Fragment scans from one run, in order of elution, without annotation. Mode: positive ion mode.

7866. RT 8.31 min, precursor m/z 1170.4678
487.1856; 100% | 811.2914; 85% | 649.2428; 75% | 973.3640; 71% | 325.1292; 50% | 1135.4340; 41% | 1153.4432; 26% | 829.3278; 20% | 991.3618; 18% | 1170.4591; 14% | 667.2673; 11% | 163.0649; 6% | 505.1947; 4% | 812.3084; 4%

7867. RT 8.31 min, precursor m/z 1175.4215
1175.4263; 100% | 973.3683; 3% | 487.1794; 2% | 811.3114; 2% | 1135.4150; 2% | 649.2500; 1% | 1153.4336; 1% | 1171.7577; 1% | 325.1393; 1% | 404.7157; 1% | 819.2607; 1% | 829.3237; 1% | 991.3972; 1% | 1171.1083; 1%

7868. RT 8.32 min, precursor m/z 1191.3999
1191.4094; 100% | 1175.4071; 91% | 324.9594; 15% | 881.4527; 15% | 927.0782; 15% | 1006.1873; 15% | 1015.2796; 15% | 1071.3545; 15% | 1162.0697; 15% | 1173.6298; 15% | 208.9799; 7% | 223.0800; 7% | 247.2242; 7% | 259.7398; 7%

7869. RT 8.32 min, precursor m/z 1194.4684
1194.4723; 100% | 1176.4576; 65% | 1032.4034; 35% | 222.1029; 26% | 546.2294; 26% | 1014.4111; 26% | 204.0923; 20% | 325.1342; 20% | 384.1717; 20% | 708.2841; 20% | 852.3644; 20% | 1191.4045; 20% | 227.0606; 13% | 264.7444; 13%

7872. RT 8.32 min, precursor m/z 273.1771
84.0844; 100% | 56.0503; 9% | 67.0542; 7% | 97.0534; 5% | 55.0542; 2% | 64.9319; 2% | 69.0587; 2% | 70.0644; 2% | 73.9735; 2% | 81.0718; 2% | 114.1353; 2% | 116.0667; 2% | 121.0349; 2% | 122.0172; 2%

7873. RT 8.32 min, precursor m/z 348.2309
136.0655; 100% | 97.0313; 8% | 70.0667; 6% | 98.9860; 3% | 119.0379; 3%

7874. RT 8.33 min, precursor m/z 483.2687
147.1138; 100% | 136.0639; 81% | 130.0981; 35% | 182.0904; 35% | 119.0379; 23% | 139.8920; 23% | 171.9679; 23% | 117.0651; 12% | 117.8983; 12% | 118.0479; 12% | 124.8385; 12% | 128.9146; 12% | 131.0986; 12% | 140.0151; 12%

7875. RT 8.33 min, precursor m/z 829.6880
86.1002; 100% | 461.1363; 67% | 582.3296; 67% | 691.0284; 67% | 132.8811; 33% | 136.0639; 33% | 144.9654; 33% | 150.0104; 33% | 159.1212; 33% | 175.1264; 33% | 215.8144; 33% | 228.0973; 33% | 239.9009; 33% | 243.1399; 33%

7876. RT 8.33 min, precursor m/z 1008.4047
325.1266; 100% | 487.2042; 75% | 205.1054; 50% | 344.0266; 50% | 674.4308; 50% | 811.3354; 50% | 829.2792; 50% | 829.4653; 50% | 829.6232; 50% | 829.7811; 50% | 830.1293; 50% | 1002.8778; 50% | 182.9087; 25% | 236.2104; 25%

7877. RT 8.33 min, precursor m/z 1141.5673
213.1306; 100% | 794.4868; 50% | 829.6313; 50% | 829.7892; 50% | 1008.3282; 50% | 1008.5469; 50% | 1020.8893; 50% | 216.7548; 25% | 223.0464; 25% | 226.8658; 25% | 237.9459; 25% | 238.1107; 25% | 253.9560; 25% | 292.2273; 25%

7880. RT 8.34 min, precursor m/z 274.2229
84.0831; 100% | 70.0668; 15% | 56.0504; 10% | 60.0850; 10% | 85.0693; 10% | 102.0591; 10% | 112.1174; 10% | 130.0917; 10% | 144.1173; 10% | 200.1384; 10% | 220.9212; 10% | 237.8961; 10% | 257.2004; 10% | 57.0299; 5%

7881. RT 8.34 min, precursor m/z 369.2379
186.0833; 100% | 84.0831; 67% | 351.2273; 67% | 47.0560; 33% | 52.9823; 33% | 58.0662; 33% | 97.0286; 33% | 118.0800; 33% | 136.9178; 33% | 137.1728; 33% | 155.0350; 33% | 184.0796; 33% | 195.0791; 33% | 225.0913; 33%

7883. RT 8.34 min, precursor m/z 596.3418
102.0563; 100% | 60.0458; 67% | 69.0587; 67% | 70.0679; 67% | 88.0424; 67% | 129.1110; 67% | 130.1094; 67% | 428.0512; 67% | 543.2644; 67% | 580.5948; 67% | 586.6926; 67% | 138.9446; 33% | 153.1665; 33% | 155.1978; 33%

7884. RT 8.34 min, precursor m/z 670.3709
41.9641; 100% | 108.0523; 100% | 292.1170; 100% | 304.9911; 100% | 508.0324; 100% | 522.3933; 100% | 640.5031; 100% | 185.0820; 50% | 201.0501; 50% | 204.0964; 50% | 216.0190; 50% | 217.0365; 50% | 218.2473; 50% | 225.1124; 50%

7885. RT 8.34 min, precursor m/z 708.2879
204.0924; 100% | 216.1347; 100% | 278.2320; 100% | 311.1107; 100% | 578.4938; 100% | 663.4649; 100% | 670.3897; 100% | 171.1452; 50% | 171.8243; 50% | 174.8643; 50% | 176.8361; 50% | 179.9614; 50% | 186.0986; 50% | 187.8936; 50%

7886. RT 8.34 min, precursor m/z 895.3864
204.0924; 100% | 366.1584; 65% | 512.2128; 54% | 350.1640; 27% | 367.1622; 27% | 513.2025; 27% | 587.2510; 27% | 658.2697; 27% | 98.0084; 18% | 168.0704; 18% | 184.0834; 18% | 205.0955; 18% | 292.0065; 18% | 362.6600; 18%

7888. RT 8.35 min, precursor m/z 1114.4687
1114.4637; 100% | 911.3817; 92% | 749.3278; 87% | 587.2544; 84% | 366.1423; 76% | 528.2104; 66% | 731.2911; 58% | 213.1307; 53% | 204.0984; 47% | 569.2423; 47% | 893.3470; 47% | 690.2865; 37% | 1096.4741; 37% | 222.1051; 29%

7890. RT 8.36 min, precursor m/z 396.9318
100.0769; 100% | 130.0901; 26% | 136.0689; 15% | 147.1173; 15% | 70.0679; 11% | 84.0831; 11% | 206.0687; 11% | 250.0963; 11% | 259.2125; 11% | 60.0556; 7% | 97.0313; 7% | 98.8547; 7% | 102.0591; 7% | 113.1077; 7%

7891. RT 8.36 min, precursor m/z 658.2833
204.0944; 100% | 168.0703; 38% | 366.1556; 31% | 138.0647; 18% | 658.2839; 18% | 70.0667; 14% | 512.2223; 10% | 46.0654; 7% | 70.8903; 7% | 71.0702; 7% | 79.9068; 7% | 94.1323; 7% | 120.9948; 7% | 123.8950; 7%

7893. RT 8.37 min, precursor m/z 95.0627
41.0397; 100% | 78.0360; 100% | 86.0194; 100% | 95.0659; 100% | 40.0216; 50% | 44.9656; 50% | 47.9802; 50% | 63.9526; 50% | 66.0236; 50% | 67.0427; 50% | 68.0557; 50% | 77.0386; 50% | 87.0155; 50% | 89.0434; 50%

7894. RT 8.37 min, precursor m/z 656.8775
656.8857; 100% | 204.0904; 75% | 41.0424; 50% | 70.0656; 50% | 84.0818; 50% | 246.9260; 50% | 347.8902; 50% | 355.2023; 50% | 540.7842; 50% | 616.3536; 50% | 652.6243; 50% | 270.1940; 25% | 271.2530; 25% | 274.0982; 25%

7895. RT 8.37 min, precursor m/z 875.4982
875.5007; 100% | 656.8677; 21% | 657.1198; 21% | 56.9154; 14% | 121.8589; 14% | 179.2250; 14% | 202.1735; 14% | 336.2202; 14% | 428.0367; 14% | 476.5642; 14% | 523.9394; 14% | 525.8809; 14% | 529.8913; 14% | 648.3195; 14%

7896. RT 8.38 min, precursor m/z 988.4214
366.1556; 100% | 204.0924; 75% | 512.2159; 75% | 84.0509; 50% | 134.9074; 50% | 148.1316; 50% | 305.7450; 50% | 348.9474; 50% | 350.1561; 50% | 351.7753; 50% | 365.4004; 50% | 367.1459; 50% | 425.1833; 50% | 454.9735; 50%

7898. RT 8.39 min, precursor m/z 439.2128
439.2104; 100% | 84.0459; 76% | 72.0822; 50% | 102.9329; 50% | 115.0909; 50% | 145.8944; 50% | 147.1141; 50% | 172.8466; 50% | 178.1038; 50% | 190.9576; 50% | 221.1054; 50% | 223.1664; 50% | 227.1626; 50% | 245.0682; 50%

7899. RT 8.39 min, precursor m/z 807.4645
86.0991; 100% | 44.0515; 50% | 70.0657; 50% | 81.9347; 50% | 126.0617; 50% | 136.0887; 50% | 185.0956; 50% | 272.8319; 50% | 425.8883; 50% | 451.8380; 50% | 480.1088; 50% | 560.3987; 50% | 624.1420; 50% | 647.5835; 50%

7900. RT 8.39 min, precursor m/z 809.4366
204.0907; 100% | 69.0366; 50% | 70.0680; 50% | 86.1030; 50% | 104.0580; 50% | 167.9831; 50% | 208.8340; 50% | 324.7776; 50% | 414.9729; 50% | 445.4736; 50% | 493.7131; 50% | 548.5846; 50% | 599.2803; 50% | 602.3944; 50%

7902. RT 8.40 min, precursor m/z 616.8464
616.8500; 100% | 183.0821; 31% | 256.1380; 18% | 156.0834; 17% | 327.1806; 17% | 130.0566; 13% | 260.1323; 13% | 359.0884; 13% | 420.8165; 13% | 509.8466; 13% | 102.0593; 11% | 110.0704; 11% | 201.0982; 11% | 270.1205; 11%

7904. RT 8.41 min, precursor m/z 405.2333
334.1469; 100% | 140.9431; 67% | 197.0768; 67% | 142.1805; 33% | 150.1019; 33% | 151.8321; 33% | 152.1076; 33% | 152.9477; 33% | 153.0833; 33% | 158.1073; 33% | 162.0833; 33% | 165.8733; 33% | 167.8211; 33% | 169.2149; 33%

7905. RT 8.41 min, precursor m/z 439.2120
84.0884; 100% | 115.0909; 100% | 185.9302; 100% | 300.2438; 100% | 405.1774; 100% | 147.1158; 50% | 150.9123; 50% | 152.0279; 50% | 153.8946; 50% | 156.0799; 50% | 158.9673; 50% | 160.1638; 50% | 165.1248; 50% | 170.9690; 50%

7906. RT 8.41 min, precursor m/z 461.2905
444.2643; 100% | 85.1005; 40% | 129.1127; 40% | 136.9344; 40% | 193.0882; 40% | 355.1790; 40% | 358.3458; 40% | 371.2456; 40% | 390.2231; 40% | 410.0862; 40% | 426.1726; 40% | 147.1090; 20% | 149.0191; 20% | 155.0719; 20%

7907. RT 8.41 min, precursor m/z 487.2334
163.1119; 100% | 145.0994; 22% | 128.0769; 17% | 289.1513; 14% | 487.2300; 14% | 205.1280; 11% | 85.0318; 9% | 91.0399; 9% | 100.0785; 9% | 144.0686; 9% | 146.0846; 9% | 291.0543; 9% | 307.1527; 9% | 325.1729; 9%

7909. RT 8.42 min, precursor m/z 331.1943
98.9847; 100% | 84.0844; 23% | 85.0783; 23% | 156.1551; 23% | 70.0656; 16% | 129.1125; 16% | 184.0757; 16% | 196.9443; 16% | 130.0677; 8% | 134.0648; 8% | 136.9868; 8% | 140.9780; 8% | 143.0530; 8% | 147.1616; 8%

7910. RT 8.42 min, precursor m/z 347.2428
98.9847; 100% | 130.0901; 80% | 157.0996; 80% | 275.9394; 60% | 70.0644; 40% | 84.0857; 40% | 86.0976; 40% | 112.0787; 40% | 163.0399; 40% | 190.0612; 40% | 135.0511; 20% | 136.0689; 20% | 140.0334; 20% | 142.9975; 20%

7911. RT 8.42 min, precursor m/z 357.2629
357.2633; 100% | 72.0832; 24% | 229.1663; 16% | 84.0844; 15% | 124.0797; 15% | 70.0691; 12% | 242.1636; 12% | 101.1087; 9% | 142.0915; 9% | 129.1046; 6% | 152.0814; 6% | 169.1031; 6% | 170.0915; 6% | 173.1366; 6%

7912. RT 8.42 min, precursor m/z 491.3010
491.3046; 100% | 420.2365; 80% | 184.0872; 60% | 357.2660; 60% | 474.2844; 60% | 84.0831; 40% | 153.8613; 40% | 247.2198; 40% | 380.8378; 40% | 385.1972; 40% | 403.0100; 40% | 453.6764; 40% | 163.9348; 20% | 165.8983; 20%

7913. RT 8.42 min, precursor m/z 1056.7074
46.0540; 100% | 86.0963; 100% | 175.1264; 100% | 204.1004; 100% | 431.9066; 100% | 492.8759; 100% | 590.6957; 100% | 747.2171; 100% | 1030.1022; 100% | 242.1374; 50% | 247.7460; 50% | 249.9474; 50% | 252.3126; 50% | 254.1442; 50%

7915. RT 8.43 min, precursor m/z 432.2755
432.2718; 100% | 175.1246; 27% | 129.1046; 21% | 89.0607; 13% | 277.1266; 11% | 415.2558; 9% | 84.0805; 7% | 258.1162; 7% | 414.2655; 7% | 40.9839; 4% | 46.0054; 4% | 70.0667; 4% | 73.0614; 4% | 112.1099; 4%

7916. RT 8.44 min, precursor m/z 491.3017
491.3077; 100% | 184.0777; 67% | 474.2844; 67% | 74.0618; 27% | 84.0818; 27% | 121.1339; 27% | 122.0638; 27% | 129.1046; 27% | 175.1320; 27% | 198.0859; 27% | 200.9385; 27% | 227.0755; 27% | 266.1274; 27% | 301.0109; 27%

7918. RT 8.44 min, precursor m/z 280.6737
150.0312; 100% | 149.0241; 89% | 60.0480; 43% | 70.0668; 43% | 130.0918; 43% | 136.0656; 43% | 57.0703; 33% | 84.0806; 33% | 115.0907; 33% | 129.1062; 33% | 151.0347; 33% | 244.9162; 33% | 41.0379; 21% | 69.9045; 21%

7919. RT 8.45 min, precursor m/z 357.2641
357.2608; 100% | 84.0818; 20% | 72.0833; 19% | 142.0898; 18% | 70.0656; 17% | 229.1664; 16% | 242.1572; 8% | 152.0710; 8% | 298.1868; 7% | 170.0860; 7% | 124.0781; 6% | 129.1078; 5% | 179.1235; 4% | 270.1987; 4%

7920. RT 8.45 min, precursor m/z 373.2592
373.2571; 100% | 100.0797; 61% | 343.2505; 61% | 88.0767; 21% | 158.0877; 13% | 314.1872; 12% | 357.2608; 12% | 70.0679; 9% | 84.0844; 9% | 228.1760; 9% | 244.1734; 9% | 245.1648; 9% | 123.0596; 7% | 129.1062; 7%

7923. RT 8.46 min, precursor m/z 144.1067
84.0818; 100% | 56.0535; 16% | 70.0691; 16% | 79.0586; 16% | 42.0388; 8% | 43.0130; 8% | 44.0496; 8% | 55.0574; 8% | 57.0363; 8% | 58.9919; 8% | 60.0393; 8% | 60.9849; 8% | 61.9567; 8% | 75.9459; 8%

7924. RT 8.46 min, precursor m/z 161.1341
84.0818; 100% | 72.0809; 43% | 98.0988; 8% | 67.0565; 5% | 56.0525; 5% | 42.0333; 2%

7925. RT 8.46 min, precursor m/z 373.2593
373.2544; 100% | 100.0769; 45% | 343.2505; 37% | 84.0831; 25% | 88.0793; 25% | 245.1582; 16% | 72.0845; 13% | 123.0596; 13% | 58.0651; 9% | 158.0930; 9% | 314.1872; 9% | 70.0703; 6% | 98.1030; 6% | 140.0767; 6%

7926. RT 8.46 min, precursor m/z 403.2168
258.1909; 100% | 332.1355; 65% | 403.2189; 53% | 288.1505; 22% | 187.1162; 16% | 343.2505; 16% | 359.2292; 16% | 72.0833; 11% | 85.0745; 11% | 100.0797; 11% | 129.0232; 11% | 156.1534; 11% | 158.0347; 11% | 185.0897; 11%

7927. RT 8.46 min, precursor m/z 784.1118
258.1954; 100% | 403.2189; 100% | 439.4309; 100% | 149.0807; 50% | 158.1955; 50% | 166.0342; 50% | 184.0815; 50% | 197.1535; 50% | 198.9830; 50% | 215.2101; 50% | 226.0179; 50% | 242.0981; 50% | 244.1338; 50% | 262.8455; 50%

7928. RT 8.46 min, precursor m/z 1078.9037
693.1623; 100% | 784.1152; 100% | 793.7231; 100% | 190.8254; 50% | 201.8859; 50% | 204.0925; 50% | 235.0759; 50% | 239.9316; 50% | 255.1693; 50% | 257.2681; 50% | 266.7699; 50% | 291.2146; 50% | 293.0089; 50% | 301.1110; 50%

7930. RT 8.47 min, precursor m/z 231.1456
196.9680; 100% | 214.0057; 100% | 70.0668; 50% | 111.0589; 50% | 48.0699; 25% | 49.0679; 25% | 67.9850; 25% | 70.9069; 25% | 71.0714; 25% | 72.9617; 25% | 76.0917; 25% | 77.0423; 25% | 97.0646; 25% | 99.0532; 25%

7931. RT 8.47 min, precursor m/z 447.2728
85.1043; 100% | 325.9738; 100% | 57.0703; 67% | 70.0668; 67% | 71.0892; 67% | 131.1583; 67% | 149.0276; 67% | 200.9425; 67% | 401.1615; 67% | 429.2705; 67% | 430.2378; 67% | 129.0998; 33% | 131.0135; 33% | 141.1015; 33%

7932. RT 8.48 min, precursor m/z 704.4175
704.4114; 100% | 217.8945; 15% | 289.1725; 15% | 669.8187; 15% | 171.9699; 8% | 178.0248; 8% | 183.0647; 8% | 184.0873; 8% | 197.7756; 8% | 198.0544; 8% | 219.9364; 8% | 221.0529; 8% | 223.8974; 8% | 226.8977; 8%

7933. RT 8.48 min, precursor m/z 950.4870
91.1136; 100% | 147.1190; 100% | 157.9110; 100% | 304.0764; 100% | 635.1650; 100% | 704.7956; 100% | 240.1711; 50% | 244.9558; 50% | 245.8099; 50% | 277.9555; 50% | 284.8298; 50% | 288.8045; 50% | 313.0125; 50% | 313.6842; 50%

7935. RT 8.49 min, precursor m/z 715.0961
70.0667; 100% | 72.0832; 70% | 102.0591; 62% | 84.0457; 48% | 86.1015; 48% | 129.1046; 48% | 260.1160; 48% | 136.0803; 23% | 56.0514; 21% | 104.0564; 21% | 187.1526; 21% | 201.1297; 21% | 715.0890; 21% | 87.0561; 16%

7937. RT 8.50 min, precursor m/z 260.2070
100.0784; 100% | 84.0819; 79% | 144.1073; 53% | 98.9778; 38% | 171.1527; 11% | 72.0463; 11% | 114.0679; 2%

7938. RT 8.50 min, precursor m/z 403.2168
258.1956; 100% | 332.1435; 51% | 403.2193; 45% | 187.1105; 17% | 359.2295; 10% | 280.1226; 9% | 288.1531; 9% | 349.1736; 8% | 72.0821; 6% | 100.0812; 6% | 156.1553; 6% | 305.0282; 6% | 385.2087; 6% | 98.9764; 5%

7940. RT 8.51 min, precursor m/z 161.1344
72.0833; 100% | 84.0845; 81%

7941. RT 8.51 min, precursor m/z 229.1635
84.0845; 100% | 72.0821; 89% | 183.1486; 21% | 55.0553; 7% | 58.0663; 7% | 59.0103; 7% | 60.0840; 7% | 68.0592; 7% | 70.0657; 7% | 87.0444; 7% | 96.0662; 7% | 97.1200; 7% | 98.0934; 7% | 100.0770; 7%

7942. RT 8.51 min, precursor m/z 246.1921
100.0798; 100% | 117.1048; 67% | 58.0663; 25% | 246.1915; 15% | 84.0832; 11% | 118.0893; 8% | 82.0683; 6% | 60.0818; 5% | 128.0752; 3% | 85.0551; 3% | 187.1144; 3% | 124.0783; 3% | 98.0989; 2% | 127.0926; 2%

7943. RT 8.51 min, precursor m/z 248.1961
100.0798; 100% | 117.1048; 97% | 246.1893; 34% | 58.0652; 23% | 84.0819; 14% | 119.1086; 14% | 248.2000; 14% | 82.0670; 9% | 85.0551; 9% | 96.0841; 9% | 101.0848; 9% | 102.0819; 9% | 118.1122; 9% | 124.0876; 9%

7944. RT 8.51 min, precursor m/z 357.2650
357.2664; 100% | 84.0819; 27% | 229.1623; 19% | 72.0833; 18% | 142.0916; 16% | 70.0668; 13% | 124.0783; 8% | 242.1574; 7% | 152.0746; 6% | 298.1847; 6% | 170.0862; 4% | 173.1349; 4% | 179.1217; 3% | 101.1088; 2%

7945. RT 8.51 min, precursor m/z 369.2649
369.2687; 100% | 357.2637; 58% | 84.0832; 27% | 229.1623; 16% | 241.1655; 16% | 70.0680; 11% | 116.1108; 11% | 139.0905; 11% | 175.1211; 11% | 242.1661; 11% | 258.1911; 11% | 296.2101; 11% | 352.2028; 11% | 358.3164; 11%

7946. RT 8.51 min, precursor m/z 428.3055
136.0658; 100% | 348.0794; 10% | 97.0300; 3% | 245.0616; 3% | 330.0746; 3% | 119.0412; 2% | 347.1047; 2% | 369.2363; 2%

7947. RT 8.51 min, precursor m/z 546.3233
546.3255; 100% | 136.0690; 19% | 264.1118; 13% | 376.9265; 13% | 418.2257; 13% | 470.8937; 13% | 529.3001; 13% | 143.8814; 6% | 145.9233; 6% | 152.0608; 6% | 167.9521; 6% | 172.1599; 6% | 175.0876; 6% | 180.8129; 6%

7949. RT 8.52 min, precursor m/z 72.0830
42.0369; 100% | 56.0545; 100% | 66.2053; 100% | 72.0856; 100% | 45.9939; 86% | 50.0115; 86% | 52.7973; 86% | 53.3193; 86% | 53.7286; 86% | 53.9038; 86% | 54.1187; 86% | 55.0583; 86% | 55.5255; 86% | 57.0618; 86%

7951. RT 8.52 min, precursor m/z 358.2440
184.0757; 100% | 70.0679; 17% | 84.0844; 17% | 142.0880; 17% | 230.1629; 17% | 125.0804; 13% | 143.0916; 13% | 153.0847; 13% | 175.1245; 13% | 229.1704; 13% | 60.0577; 8% | 71.0761; 8% | 72.0844; 8% | 73.0878; 8%

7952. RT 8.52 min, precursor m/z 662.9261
70.0679; 100% | 72.0808; 50% | 104.0578; 50% | 139.0953; 50% | 358.2759; 50% | 84.0599; 25% | 86.0963; 25% | 101.1100; 25% | 129.1029; 25% | 157.0679; 25% | 161.0504; 25% | 166.0522; 25% | 177.8841; 25% | 184.0871; 25%

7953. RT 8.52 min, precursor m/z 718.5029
384.1607; 100% | 546.3278; 100% | 62.0751; 50% | 72.0880; 50% | 129.1013; 50% | 145.8687; 50% | 157.0908; 50% | 184.2282; 50% | 185.0972; 50% | 195.9908; 50% | 201.1954; 50% | 203.0896; 50% | 237.0427; 50% | 240.1252; 50%

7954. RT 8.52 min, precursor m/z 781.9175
781.9163; 100% | 129.1045; 75% | 70.0644; 50% | 104.0550; 50% | 260.1205; 50% | 643.8112; 50% | 718.3433; 50% | 718.4940; 50% | 124.9861; 25% | 128.9944; 25% | 141.1515; 25% | 149.0720; 25% | 243.0895; 25% | 261.1301; 25%

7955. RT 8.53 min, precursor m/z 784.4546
781.9163; 100% | 784.4491; 100% | 781.7316; 75% | 70.0655; 50% | 104.0521; 50% | 679.6050; 50% | 680.8073; 50% | 761.4480; 50% | 781.5430; 50% | 160.1119; 25% | 175.0761; 25% | 187.0737; 25% | 242.1570; 25% | 253.2398; 25%

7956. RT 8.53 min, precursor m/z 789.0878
70.0679; 100% | 179.1722; 100% | 482.3338; 100% | 506.3515; 100% | 626.7698; 100% | 781.8337; 100% | 787.5696; 100% | 151.8959; 50% | 170.9337; 50% | 183.2300; 50% | 197.0054; 50% | 201.0639; 50% | 215.8598; 50% | 225.0933; 50%

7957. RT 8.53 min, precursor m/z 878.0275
510.9378; 100% | 694.9388; 100% | 785.3901; 100% | 789.0967; 100% | 826.9133; 100% | 868.0975; 100% | 184.0547; 50% | 204.0682; 50% | 213.9706; 50% | 217.1419; 50% | 219.8049; 50% | 221.2074; 50% | 248.7268; 50% | 259.0947; 50%

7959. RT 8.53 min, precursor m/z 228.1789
70.0679; 100% | 173.9160; 40% | 182.7929; 40% | 70.9802; 20% | 83.0643; 20% | 95.0646; 20% | 123.9232; 20% | 130.0613; 20% | 135.0218; 20% | 146.0063; 20% | 150.9794; 20% | 166.0741; 20% | 208.2574; 20% | 145.1585; 17%

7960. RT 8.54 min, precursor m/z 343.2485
84.0818; 100% | 172.9481; 100% | 343.2532; 100% | 53.0826; 50% | 57.0671; 50% | 57.9185; 50% | 58.0705; 50% | 70.0679; 50% | 97.0314; 50% | 101.0013; 50% | 119.0932; 50% | 128.0815; 50% | 130.9861; 50% | 152.9510; 50%

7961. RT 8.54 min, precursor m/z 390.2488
373.2164; 100% | 57.0692; 67% | 266.1597; 67% | 70.0679; 33% | 72.0773; 33% | 74.0957; 33% | 111.9806; 33% | 129.1190; 33% | 165.8297; 33% | 170.1704; 33% | 184.0873; 33% | 216.1492; 33% | 231.1984; 33% | 260.1411; 33%

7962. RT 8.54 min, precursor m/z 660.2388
70.0668; 100% | 86.1003; 100% | 84.0458; 80% | 72.0845; 60% | 102.0577; 60% | 136.0788; 60% | 56.0504; 40% | 104.0551; 40% | 129.1126; 40% | 186.1294; 40% | 187.1450; 40% | 226.0919; 40% | 260.1207; 40% | 261.1167; 40%

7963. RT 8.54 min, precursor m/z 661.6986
70.0679; 100% | 86.1003; 80% | 104.0594; 60% | 72.0821; 40% | 84.0818; 40% | 102.0549; 40% | 120.0814; 40% | 129.1110; 40% | 159.1124; 40% | 187.1508; 40% | 367.0788; 40% | 564.0338; 40% | 564.3643; 40% | 627.8827; 40%

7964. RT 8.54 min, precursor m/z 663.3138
70.0691; 100% | 72.0821; 100% | 472.3034; 100% | 546.3382; 100% | 74.0655; 50% | 84.0831; 50% | 86.1003; 50% | 87.1073; 50% | 104.0551; 50% | 110.0674; 50% | 120.0845; 50% | 182.0166; 50% | 215.1297; 50% | 218.9372; 50%

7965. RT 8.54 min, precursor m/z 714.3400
260.1162; 100% | 72.0833; 91% | 86.0977; 75% | 102.0577; 64% | 70.0668; 47% | 84.0458; 47% | 104.0579; 47% | 229.1302; 47% | 654.0830; 47% | 661.4395; 47% | 682.4113; 47% | 682.6609; 47% | 56.0525; 35% | 129.1094; 35%

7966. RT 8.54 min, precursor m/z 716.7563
86.0977; 100% | 102.0592; 100% | 104.0565; 100% | 129.1078; 100% | 260.1184; 100% | 70.0656; 67% | 72.0892; 67% | 84.0432; 67% | 187.1527; 67% | 214.1620; 67% | 251.1555; 67% | 261.1099; 67% | 546.5287; 67% | 603.0390; 67%

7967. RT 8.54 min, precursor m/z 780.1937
86.1003; 100% | 102.0563; 100% | 726.9728; 100% | 56.0535; 67% | 70.0679; 67% | 72.0833; 67% | 84.0483; 67% | 104.0551; 67% | 129.1062; 67% | 187.1527; 67% | 229.1174; 67% | 243.1445; 67% | 260.1230; 67% | 525.0790; 67%

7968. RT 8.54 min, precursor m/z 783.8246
779.9180; 100% | 104.0551; 67% | 203.1559; 67% | 334.7300; 67% | 726.7720; 67% | 726.8743; 67% | 727.2191; 67% | 780.0318; 67% | 216.1203; 33% | 229.1472; 33% | 237.7813; 33% | 239.1464; 33% | 240.1450; 33% | 242.1550; 33%

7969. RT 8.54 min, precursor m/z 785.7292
783.5448; 100% | 783.6589; 100% | 783.9304; 100% | 129.1062; 67% | 569.2492; 67% | 779.9297; 67% | 158.0948; 33% | 159.0735; 33% | 179.0351; 33% | 204.0945; 33% | 208.2331; 33% | 209.2057; 33% | 214.0386; 33% | 249.2903; 33%

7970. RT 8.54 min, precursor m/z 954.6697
779.9258; 100% | 783.5566; 100% | 785.5524; 100% | 714.8339; 67% | 716.9848; 67% | 783.9107; 67% | 784.0209; 67% | 785.9069; 67% | 857.0201; 67% | 918.7366; 67% | 160.2081; 33% | 168.1907; 33% | 188.8407; 33% | 208.9191; 33%

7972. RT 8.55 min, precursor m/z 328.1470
132.0838; 100% | 180.0727; 100% | 57.0576; 50% | 70.0703; 50% | 71.9998; 50% | 73.9736; 50% | 120.0891; 50% | 131.1390; 50% | 133.8355; 50% | 137.9772; 50% | 143.0682; 50% | 154.0758; 50% | 161.0613; 50% | 170.0549; 50%

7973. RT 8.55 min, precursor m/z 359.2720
359.2692; 100% | 86.0990; 40% | 184.0777; 40% | 185.0820; 40% | 70.0679; 26% | 72.0845; 26% | 208.0709; 26% | 40.9615; 13% | 43.9508; 13% | 55.0355; 13% | 73.0914; 13% | 84.0806; 13% | 97.0604; 13% | 100.0573; 13%

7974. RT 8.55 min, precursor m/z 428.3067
136.0656; 100% | 348.0791; 14% | 428.3073; 9% | 97.0314; 4% | 330.0641; 4% | 62.0065; 2% | 137.0708; 2% | 250.0965; 2%

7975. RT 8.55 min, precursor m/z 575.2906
136.0706; 100% | 199.0564; 100% | 249.7898; 100% | 428.2986; 100% | 519.1158; 100% | 557.2753; 100% | 568.5218; 100% | 181.9882; 50% | 194.9339; 50% | 195.8848; 50% | 197.0627; 50% | 200.1246; 50% | 200.2558; 50% | 201.2076; 50%

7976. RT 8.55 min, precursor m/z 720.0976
70.0668; 100% | 260.1071; 100% | 86.0977; 67% | 104.0608; 67% | 245.0856; 67% | 467.2773; 67% | 575.3445; 67% | 604.0576; 67% | 661.9239; 67% | 686.4151; 67% | 164.9314; 33% | 171.1360; 33% | 173.1200; 33% | 175.9421; 33%

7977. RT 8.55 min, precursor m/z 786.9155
654.7410; 100% | 689.1093; 100% | 727.9697; 100% | 752.1390; 100% | 197.7934; 50% | 216.8316; 50% | 222.8409; 50% | 225.9017; 50% | 229.2855; 50% | 234.8238; 50% | 235.1103; 50% | 279.0531; 50% | 284.0832; 50% | 293.3530; 50%

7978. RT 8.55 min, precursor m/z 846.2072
846.2176; 100% | 603.0390; 75% | 654.1549; 75% | 104.0551; 50% | 124.1251; 50% | 370.8554; 50% | 395.6606; 50% | 607.7972; 50% | 636.0721; 50% | 720.1682; 50% | 747.8553; 50% | 748.0436; 50% | 783.9540; 50% | 786.9158; 50%

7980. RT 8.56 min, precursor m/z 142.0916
44.0523; 100% | 73.0312; 100% | 124.1545; 100% | 43.0295; 50% | 49.9249; 50% | 54.9332; 50% | 82.0145; 50% | 83.9837; 50% | 95.0629; 50% | 122.1240; 50% | 127.1048; 50% | 133.1320; 50% | 40.9901; 43% | 42.9032; 43%

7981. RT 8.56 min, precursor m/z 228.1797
70.0701; 100% | 95.0615; 100% | 98.1111; 100% | 138.1105; 100% | 150.0290; 100% | 42.0432; 50% | 43.9022; 50% | 44.0430; 50% | 46.0634; 50% | 51.9935; 50% | 79.9342; 50% | 92.9983; 50% | 99.0404; 50% | 105.9181; 50%

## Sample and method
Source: Homo sapiens
Instrument: ABI Sciex 6600 TripleTOF
Material: breast cancer cells
Genotype: YEATS9 knockdown
Strain: MCF-7
This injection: chromatography: Reversed phase; ACQUITY UPLC BEH Amide (100 x 2.1mm,1.7um); sample source: MCF-7 cell
Title: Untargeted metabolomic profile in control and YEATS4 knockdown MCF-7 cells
